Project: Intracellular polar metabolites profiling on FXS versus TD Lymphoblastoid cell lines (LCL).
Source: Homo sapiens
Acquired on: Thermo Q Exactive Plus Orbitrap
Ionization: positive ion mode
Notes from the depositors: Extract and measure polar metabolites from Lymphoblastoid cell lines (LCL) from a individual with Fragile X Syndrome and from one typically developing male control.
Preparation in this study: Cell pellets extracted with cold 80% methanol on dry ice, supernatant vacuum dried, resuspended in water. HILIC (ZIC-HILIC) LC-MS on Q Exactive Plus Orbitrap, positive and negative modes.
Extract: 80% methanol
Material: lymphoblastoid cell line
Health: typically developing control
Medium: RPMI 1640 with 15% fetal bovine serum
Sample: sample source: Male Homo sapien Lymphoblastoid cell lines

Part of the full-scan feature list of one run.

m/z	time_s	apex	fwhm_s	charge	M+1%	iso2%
119.086	61	1.1e5	16	-	-	-
161.107	61	3.9e4	9	-	-	-
116.119	61	3.3e4	39	-	-	-
230.175	61	2.8e4	17	-	-	-
188.005	61	2.5e4	13	-	-	-
103.955	63	2.0e5	9	-	-	-
105.954	63	1.3e5	6	-	-	-
233.915	63	3.9e4	57	-	-	-
290.269	63	3.6e4	15	-	-	-
377.229	63	3.4e4	9	-	-	-
155.107	63	3.4e4	42	-	-	-
183.194	63	2.0e4	13	-	-	-
140.126	64	4.9e4	64	-	-	-
134.118	64	3.7e4	33	-	-	-
146.060	64	3.4e4	73	-	-	-
179.118	64	3.0e4	54	-	-	-
171.157	64	2.9e4	45	-	-	-
181.026	64	2.9e4	25	-	-	-
98.080	64	2.8e4	41	-	-	-
184.170	64	2.5e4	25	-	-	-
96.064	64	2.4e4	10	-	-	-
203.121	66	3.6e4	17	-	-	-
332.331	66	3.4e4	45	-	-	-
82.066	66	2.6e4	23	-	-	-
527.434	66	2.5e4	12	-	-	-
203.184	66	2.3e4	12	-	-	-
222.112	67	5.2e4	84	-	-	-
848.768	67	2.8e4	9	-	-	-
229.236	67	2.6e4	10	-	-	-
232.040	67	2.4e4	15	-	-	-
822.753	68	3.1e4	32	-	-	-
188.092	68	2.7e4	9	-	-	-
436.342	70	3.7e4	60	-	-	-
550.629	70	3.2e4	36	-	-	-
159.157	73	3.4e4	38	-	-	-
327.381	73	2.6e4	7	-	-	-
343.340	74	3.9e4	10	-	-	-
172.146	74	3.3e4	44	-	-	-
188.165	74	3.3e4	12	-	-	-
163.087	74	3.1e4	16	-	-	-
